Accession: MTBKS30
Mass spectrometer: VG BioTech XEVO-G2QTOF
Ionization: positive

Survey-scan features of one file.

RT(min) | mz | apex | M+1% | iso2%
0.93 | 495.016 | 5.8e2 | - | -
0.93 | 494.016 | 5.5e2 | - | -
0.93 | 204.084 | 7.4e2 | - | -
0.93 | 476.169 | 5.4e2 | - | -
0.93 | 146.048 | 4.2e2 | - | -
0.93 | 344.129 | 3.5e2 | - | -
0.93 | 161.045 | 3.8e2 | - | -
0.94 | 157.013 | 9.6e2 | - | -
0.94 | 495.022 | 6.4e2 | - | -
0.94 | 384.083 | 5.6e2 | 35 | -
0.94 | 228.050 | 7.8e2 | - | -
0.94 | 146.052 | 4.4e2 | - | -
0.94 | 121.029 | 3.9e2 | - | -
0.94 | 344.135 | 7.5e2 | - | -
0.94 | 95.050 | 7.4e2 | - | -
0.94 | 271.082 | 6.3e2 | - | -
0.94 | 505.179 | 5.8e2 | - | -
0.94 | 836.134 | 5.5e2 | - | -
0.94 | 231.097 | 4.9e2 | - | -
0.94 | 259.082 | 4.8e2 | - | -
0.94 | 262.044 | 4.2e2 | - | -
0.94 | 99.044 | 1.0e3 | - | -
0.94 | 128.042 | 8.5e2 | - | -
0.94 | 229.154 | 8.3e2 | - | -
0.94 | 541.641 | 9.8e2 | - | -
0.94 | 204.088 | 9.6e2 | - | -
0.94 | 712.704 | 8.6e2 | - | -
0.94 | 523.189 | 8.2e2 | - | -
0.94 | 723.189 | 5.0e2 | - | -
0.94 | 265.016 | 4.0e2 | - | -
0.94 | 190.108 | 3.9e2 | - | -
0.94 | 117.054 | 3.6e2 | - | -
0.95 | 174.040 | 6.7e2 | - | -
0.95 | 199.064 | 4.8e2 | - | -
0.95 | 686.246 | 4.8e2 | - | -
0.95 | 397.048 | 4.3e2 | - | -
0.95 | 837.137 | 1.0e3 | - | -
0.95 | 256.080 | 7.0e2 | - | -
0.95 | 175.105 | 6.0e2 | - | -
0.95 | 307.107 | 5.1e2 | - | -
0.95 | 253.072 | 4.2e2 | - | -
0.95 | 558.087 | 1.0e3 | - | -
0.95 | 490.173 | 1.0e3 | - | -
0.95 | 186.112 | 9.5e2 | - | -
0.95 | 739.161 | 8.2e2 | - | -
0.95 | 175.108 | 7.6e2 | - | -
0.95 | 685.243 | 5.7e2 | - | -
0.95 | 187.108 | 1.0e3 | - | -
0.95 | 686.262 | 5.8e2 | - | -
0.95 | 883.757 | 5.3e2 | - | -
0.95 | 523.179 | 4.6e2 | - | -
0.95 | 705.194 | 4.4e2 | - | -
0.95 | 101.024 | 4.4e2 | - | -
0.95 | 198.153 | 4.2e2 | - | -
0.95 | 245.115 | 4.2e2 | - | -
0.95 | 146.117 | 3.5e2 | - | -
0.95 | 101.059 | 3.4e2 | - | -
0.95 | 525.168 | 7.9e2 | - | -
0.95 | 307.096 | 7.3e2 | - | -
0.95 | 344.131 | 6.1e2 | 35 | -
0.95 | 361.133 | 5.3e2 | - | -
0.95 | 793.238 | 4.1e2 | - | -
0.95 | 652.233 | 3.5e2 | - | -
0.95 | 696.227 | 3.5e2 | 49 | -
0.96 | 157.014 | 8.9e2 | - | -
0.96 | 505.174 | 8.7e2 | - | -
0.96 | 129.018 | 8.6e2 | - | -
0.96 | 143.034 | 7.2e2 | - | -
0.96 | 256.085 | 7.0e2 | - | -
0.96 | 414.047 | 6.6e2 | - | -
0.96 | 150.076 | 5.8e2 | - | -
0.96 | 354.112 | 5.6e2 | 42 | -
0.96 | 174.036 | 4.5e2 | - | -
0.96 | 713.203 | 4.4e2 | - | -
0.96 | 101.022 | 4.3e2 | - | -
0.96 | 838.139 | 3.4e2 | - | -
0.96 | 622.172 | 5.4e2 | - | -
0.96 | 354.106 | 5.4e2 | - | -
0.96 | 137.058 | 3.5e2 | - | -
0.96 | 133.141 | 8.9e2 | - | -
0.96 | 95.013 | 8.3e2 | - | -
0.96 | 70.065 | 4.6e2 | - | -
0.96 | 883.249 | 4.0e2 | - | -
0.96 | 158.118 | 3.6e2 | - | -
0.96 | 231.026 | 3.5e2 | - | -
0.96 | 229.157 | 7.2e2 | - | -
0.96 | 150.077 | 6.7e2 | - | -
0.96 | 414.040 | 5.5e2 | - | -
0.96 | 337.090 | 5.3e2 | - | -
0.96 | 174.039 | 4.7e2 | - | -
0.96 | 495.007 | 6.3e2 | - | -
0.96 | 712.698 | 5.6e2 | - | -
0.96 | 494.011 | 4.4e2 | - | -
0.96 | 603.149 | 3.6e2 | - | -
0.96 | 233.061 | 6.6e2 | - | -
0.96 | 783.204 | 4.6e2 | - | -
0.96 | 505.177 | 4.1e2 | - | -
0.96 | 354.611 | 3.4e2 | - | -
0.97 | 307.084 | 5.1e2 | - | -
0.97 | 525.669 | 4.7e2 | 58 | -
0.97 | 558.070 | 4.3e2 | - | -
0.97 | 289.084 | 6.5e2 | - | -
0.97 | 113.023 | 3.6e2 | - | -
0.97 | 837.124 | 7.0e2 | - | -
0.97 | 128.070 | 5.9e2 | - | -
0.97 | 738.182 | 5.6e2 | 40 | 30
0.97 | 836.147 | 5.3e2 | - | -
0.97 | 130.086 | 4.4e2 | - | -
0.97 | 337.075 | 4.0e2 | - | -
0.97 | 723.201 | 3.8e2 | - | -
0.97 | 157.019 | 3.6e2 | - | -
0.97 | 348.070 | 4.9e2 | - | -
0.97 | 335.065 | 4.5e2 | - | -
0.97 | 264.019 | 3.8e2 | - | -
0.97 | 335.082 | 5.7e2 | - | -
0.97 | 531.068 | 4.0e2 | - | -
0.98 | 836.126 | 6.6e2 | - | -
0.98 | 289.094 | 5.8e2 | - | -
0.98 | 460.218 | 5.6e2 | - | -
0.98 | 233.060 | 8.0e2 | - | -
0.98 | 241.156 | 5.5e2 | - | -
0.98 | 204.085 | 5.2e2 | - | -
0.98 | 544.144 | 5.1e2 | - | -
0.98 | 664.112 | 3.8e2 | - | -
0.98 | 306.003 | 6.4e2 | 33 | -
0.98 | 147.064 | 5.4e2 | - | -
0.98 | 836.111 | 3.4e2 | - | -
0.98 | 162.020 | 5.8e2 | - | -
0.98 | 305.030 | 3.7e2 | - | -
0.98 | 162.023 | 7.4e2 | - | -
0.99 | 72.081 | 7.5e2 | - | -
0.99 | 384.082 | 4.1e2 | - | -
0.99 | 256.080 | 6.0e2 | - | -
0.99 | 219.026 | 5.0e2 | - | -
0.99 | 337.086 | 4.2e2 | - | -
0.99 | 463.063 | 3.9e2 | - | -
0.99 | 264.016 | 3.6e2 | - | -
1.00 | 198.143 | 3.9e2 | - | -
1.00 | 230.992 | 3.5e2 | - | -
1.00 | 171.029 | 5.1e2 | - | -
1.00 | 141.957 | 4.1e2 | - | -
1.00 | 836.130 | 3.7e2 | - | -
1.00 | 233.063 | 4.2e2 | - | -
1.00 | 307.096 | 4.0e2 | - | -
1.00 | 305.024 | 3.5e2 | - | -
1.00 | 322.966 | 3.9e2 | - | -
1.00 | 147.067 | 3.6e2 | - | -
1.00 | 495.015 | 9.0e2 | - | -
1.00 | 116.073 | 5.0e2 | - | -
1.00 | 344.092 | 3.6e2 | - | -
1.00 | 307.092 | 3.5e2 | - | -
1.01 | 324.011 | 5.5e2 | - | -
1.01 | 171.031 | 4.8e2 | - | -
1.01 | 321.962 | 5.5e2 | - | -
1.01 | 160.094 | 6.0e2 | - | -
1.01 | 405.009 | 5.8e2 | - | -
1.01 | 543.121 | 4.6e2 | - | -
1.01 | 69.034 | 3.8e2 | - | -
1.02 | 160.061 | 3.5e2 | - | -
1.02 | 405.004 | 4.1e2 | - | -
1.02 | 495.020 | 6.8e2 | - | -
1.02 | 368.003 | 5.6e2 | - | -
1.02 | 230.989 | 3.7e2 | - | -
1.03 | 309.087 | 6.5e2 | - | -
1.04 | 163.058 | 3.6e2 | - | -
1.04 | 143.030 | 6.2e2 | - | -
1.04 | 305.998 | 3.6e2 | - | -
1.04 | 124.040 | 3.6e2 | - | -
1.04 | 157.017 | 4.2e2 | - | -
1.05 | 109.026 | 4.3e2 | - | -
1.05 | 321.970 | 3.8e2 | - | -
1.05 | 129.014 | 3.9e2 | - | -
1.08 | 172.094 | 5.7e2 | - | -
1.08 | 321.956 | 7.8e2 | - | -
1.08 | 285.914 | 3.5e2 | - | -
1.08 | 405.012 | 3.7e2 | - | -
1.09 | 277.027 | 3.9e2 | - | -
1.09 | 128.952 | 3.9e2 | - | -
1.09 | 286.920 | 5.4e2 | - | -
1.09 | 158.960 | 4.1e2 | - | -
1.10 | 141.956 | 4.5e2 | - | -
1.10 | 231.968 | 3.7e2 | - | -
1.10 | 172.098 | 5.3e2 | - | -
1.10 | 85.029 | 3.6e2 | - | -
1.11 | 321.961 | 8.4e2 | - | -
1.11 | 322.970 | 1.0e3 | - | -
1.11 | 321.963 | 9.8e2 | - | -
1.11 | 229.971 | 5.3e2 | - | -
1.11 | 113.963 | 3.7e2 | - | -
1.11 | 202.949 | 3.4e2 | - | -
1.11 | 230.991 | 4.3e2 | - | -
1.11 | 172.094 | 5.0e2 | - | -
1.11 | 278.974 | 4.5e2 | 19 | -
1.12 | 285.913 | 4.2e2 | - | -
1.12 | 278.978 | 3.4e2 | - | -
1.12 | 277.937 | 7.6e2 | - | -
1.13 | 89.023 | 4.4e2 | - | -
1.13 | 277.032 | 5.2e2 | - | -
1.13 | 130.050 | 3.5e2 | - | -
1.13 | 229.975 | 4.7e2 | - | -
1.13 | 335.978 | 7.2e2 | - | -
1.14 | 177.956 | 4.1e2 | - | -
1.14 | 177.040 | 6.2e2 | - | -
1.14 | 179.048 | 4.4e2 | - | -
1.14 | 277.932 | 6.4e2 | - | -
1.14 | 381.085 | 4.9e2 | 11 | -
1.14 | 381.078 | 5.3e2 | - | -
1.15 | 177.042 | 3.7e2 | - | -
1.15 | 172.098 | 5.9e2 | - | -
1.15 | 98.984 | 6.9e2 | - | -
1.15 | 379.964 | 3.6e2 | - | -
1.16 | 177.039 | 5.4e2 | - | -
1.16 | 202.951 | 5.6e2 | - | -
1.16 | 158.966 | 4.0e2 | - | -
1.16 | 189.042 | 6.6e2 | - | -
1.16 | 277.967 | 4.1e2 | - | -
1.16 | 309.093 | 3.8e2 | - | -
1.16 | 175.024 | 7.7e2 | - | -
1.16 | 131.037 | 4.1e2 | - | -
1.16 | 147.030 | 4.0e2 | - | -
1.17 | 95.012 | 3.7e2 | - | -
1.17 | 141.018 | 5.2e2 | - | -
1.18 | 205.952 | 5.0e2 | - | -
1.18 | 179.050 | 4.2e2 | - | -
1.18 | 130.968 | 5.2e2 | - | -
1.18 | 277.932 | 3.9e2 | - | -
1.18 | 437.975 | 3.8e2 | - | -
1.18 | 230.990 | 5.1e2 | - | -
1.18 | 128.071 | 3.8e2 | - | -
1.18 | 335.936 | 3.7e2 | 31 | -
1.18 | 263.012 | 4.9e2 | - | -
1.18 | 148.060 | 3.8e2 | - | -
1.19 | 179.046 | 3.7e2 | - | -
1.19 | 72.081 | 4.9e2 | - | -
1.19 | 263.955 | 4.8e2 | - | -
1.19 | 174.076 | 8.4e2 | - | -
1.19 | 263.959 | 5.7e2 | 23 | -
1.19 | 131.033 | 4.4e2 | - | -
1.19 | 202.954 | 4.4e2 | - | -
1.19 | 177.041 | 3.8e2 | - | -
1.19 | 115.039 | 5.1e2 | - | -
1.19 | 381.081 | 4.5e2 | - | -
1.19 | 201.954 | 4.2e2 | - | -
1.20 | 128.951 | 5.2e2 | - | -
1.21 | 263.956 | 6.5e2 | - | -
1.21 | 291.948 | 3.4e2 | - | -
1.21 | 158.961 | 7.8e2 | - | -
1.21 | 201.958 | 5.4e2 | - | -
1.21 | 335.973 | 3.6e2 | - | -
1.22 | 124.039 | 8.0e2 | - | -
1.22 | 141.956 | 6.4e2 | - | -
1.22 | 230.989 | 5.2e2 | - | -
1.22 | 263.021 | 4.8e2 | - | -
1.23 | 202.954 | 5.1e2 | - | -
1.23 | 291.949 | 4.9e2 | - | -
1.23 | 256.080 | 3.9e2 | - | -
1.24 | 263.959 | 7.8e2 | - | -
1.24 | 335.939 | 6.3e2 | - | -
1.24 | 175.024 | 7.0e2 | - | -
1.24 | 201.956 | 6.6e2 | - | -
1.24 | 277.032 | 3.9e2 | - | -
1.25 | 393.983 | 1.0e3 | - | -
1.25 | 130.123 | 8.3e2 | - | -
1.25 | 335.943 | 5.0e2 | - | -
1.25 | 101.023 | 3.5e2 | - | -
1.26 | 186.113 | 4.8e2 | - | -
1.26 | 230.993 | 4.9e2 | - | -
1.26 | 437.973 | 7.1e2 | - | -
1.26 | 277.034 | 4.3e2 | - | -
1.26 | 335.972 | 3.6e2 | 28 | -
1.27 | 141.956 | 8.3e2 | - | -
1.27 | 113.964 | 3.9e2 | - | -
1.28 | 175.021 | 6.3e2 | - | -
1.28 | 189.036 | 4.0e2 | - | -
1.28 | 160.061 | 8.5e2 | - | -
1.28 | 263.958 | 5.5e2 | - | -
1.28 | 130.968 | 3.8e2 | - | -
1.28 | 189.040 | 6.2e2 | - | -
1.28 | 437.976 | 4.1e2 | - | -
1.29 | 291.952 | 3.4e2 | - | -
1.29 | 160.097 | 5.7e2 | - | -
1.29 | 133.142 | 5.1e2 | - | -
1.29 | 381.078 | 3.4e2 | - | -
1.30 | 307.096 | 4.7e2 | - | -
1.30 | 263.964 | 3.4e2 | - | -
1.31 | 393.981 | 9.1e2 | - | -
1.31 | 130.965 | 3.7e2 | - | -
1.31 | 335.938 | 4.8e2 | - | -
1.31 | 115.039 | 3.9e2 | - | -
1.31 | 277.031 | 3.9e2 | - | -
1.32 | 147.033 | 3.6e2 | - | -
1.32 | 133.034 | 3.5e2 | - | -
1.33 | 128.105 | 4.6e2 | - | -
1.33 | 335.944 | 5.2e2 | - | -
1.33 | 142.122 | 8.9e2 | 9 | -
1.33 | 230.990 | 3.8e2 | - | -
1.33 | 233.058 | 4.5e2 | - | -
1.34 | 437.971 | 7.4e2 | - | -
1.34 | 201.956 | 6.4e2 | - | -
1.34 | 291.952 | 4.6e2 | - | -
1.34 | 150.058 | 9.3e2 | - | -
1.34 | 133.032 | 4.5e2 | - | -
1.34 | 189.040 | 4.5e2 | - | -
1.35 | 111.008 | 9.2e2 | - | -
1.35 | 277.031 | 4.3e2 | - | -
1.35 | 142.117 | 3.4e2 | - | -
1.36 | 233.062 | 5.9e2 | - | -
1.36 | 393.984 | 1.0e3 | 8 | -
1.37 | 130.966 | 4.1e2 | - | -
1.38 | 202.951 | 5.2e2 | - | -
1.38 | 128.950 | 4.1e2 | - | -
1.38 | 162.021 | 6.8e2 | - | -
1.39 | 127.040 | 3.7e2 | - | -
1.39 | 172.096 | 4.5e2 | - | -
1.39 | 162.022 | 8.1e2 | - | -
1.40 | 310.100 | 3.6e2 | - | -
1.41 | 130.967 | 3.7e2 | - | -
1.42 | 233.059 | 9.1e2 | - | -
1.42 | 263.952 | 4.7e2 | - | -
1.42 | 202.955 | 3.9e2 | - | -
1.42 | 438.979 | 6.1e2 | - | -
1.42 | 189.037 | 3.7e2 | - | -
1.42 | 310.088 | 6.5e2 | - | -
1.42 | 277.032 | 3.9e2 | - | -
1.42 | 394.987 | 3.8e2 | - | -
1.43 | 128.950 | 3.6e2 | - | -
1.43 | 263.957 | 8.8e2 | - | -
1.44 | 438.972 | 4.1e2 | - | -
1.45 | 201.955 | 7.6e2 | - | -
1.45 | 263.960 | 6.9e2 | - | -
1.45 | 202.956 | 4.3e2 | - | -
1.46 | 130.022 | 5.3e2 | - | -
1.46 | 394.992 | 4.4e2 | - | -
1.46 | 263.950 | 4.0e2 | - | -
1.47 | 172.097 | 5.0e2 | - | -
1.48 | 201.954 | 1.1e3 | - | -
1.48 | 140.006 | 4.7e2 | - | -
1.48 | 144.102 | 4.6e2 | - | -
1.49 | 230.990 | 8.3e2 | - | -
1.49 | 230.994 | 5.9e2 | - | -
1.49 | 438.981 | 9.9e2 | - | -
1.49 | 335.937 | 5.3e2 | - | -
1.50 | 291.956 | 5.9e2 | - | -
1.50 | 130.022 | 5.3e2 | - | -
1.50 | 172.097 | 4.3e2 | - | -
1.50 | 144.102 | 3.7e2 | - | -
1.50 | 438.977 | 9.4e2 | - | -
1.50 | 308.099 | 7.8e2 | - | -
1.51 | 230.986 | 4.7e2 | - | -
1.51 | 201.957 | 8.5e2 | - | -
1.52 | 263.956 | 7.9e2 | - | -
1.52 | 335.941 | 6.0e2 | - | -
1.53 | 394.989 | 4.3e2 | - | -
1.53 | 287.979 | 3.5e2 | - | -
1.53 | 158.960 | 6.6e2 | - | -
1.54 | 291.951 | 8.0e2 | - | -
1.55 | 111.011 | 1.0e3 | - | -
1.55 | 182.081 | 8.1e2 | - | -
1.55 | 201.958 | 6.4e2 | - | -
1.55 | 437.978 | 6.1e2 | - | -
1.55 | 141.957 | 7.7e2 | 6 | -
1.55 | 263.957 | 5.7e2 | - | -
1.55 | 438.981 | 5.1e2 | 15 | -
1.56 | 393.983 | 9.9e2 | - | -
1.56 | 308.093 | 6.0e2 | - | -
1.57 | 230.992 | 4.3e2 | - | -
1.57 | 148.060 | 3.9e2 | - | -
1.57 | 308.087 | 5.1e2 | - | -
1.57 | 201.950 | 3.5e2 | - | -
1.60 | 202.950 | 3.4e2 | - | -
1.60 | 201.955 | 5.1e2 | - | -
1.61 | 130.049 | 7.0e2 | 9 | -
1.61 | 130.968 | 4.3e2 | - | -
1.62 | 130.966 | 4.7e2 | - | -
1.62 | 201.960 | 4.8e2 | - | -
1.62 | 114.053 | 3.6e2 | - | -
1.62 | 130.962 | 5.4e2 | - | -
1.63 | 165.055 | 5.1e2 | - | -
1.63 | 128.950 | 3.9e2 | - | -
1.65 | 165.055 | 4.4e2 | - | -
1.66 | 128.953 | 3.7e2 | - | -
1.66 | 201.958 | 3.6e2 | - | -
1.67 | 308.091 | 3.4e2 | - | -
1.68 | 130.963 | 3.7e2 | - | -
1.69 | 202.952 | 4.7e2 | - | -
1.69 | 157.012 | 5.1e2 | - | -
1.70 | 308.095 | 3.9e2 | - | -
1.70 | 148.061 | 3.5e2 | - | -
1.72 | 332.131 | 3.9e2 | - | -
1.73 | 130.050 | 8.8e2 | - | -
1.73 | 190.071 | 3.7e2 | - | -
1.74 | 332.136 | 8.2e2 | - | -
1.74 | 308.091 | 5.3e2 | - | -
1.74 | 200.163 | 3.5e2 | - | -
1.75 | 127.038 | 3.4e2 | - | -
1.75 | 332.130 | 4.8e2 | - | -
1.76 | 229.159 | 3.6e2 | - | -
1.77 | 123.044 | 4.5e2 | - | -
1.77 | 241.154 | 8.0e2 | 23 | -
1.77 | 198.150 | 5.2e2 | - | -
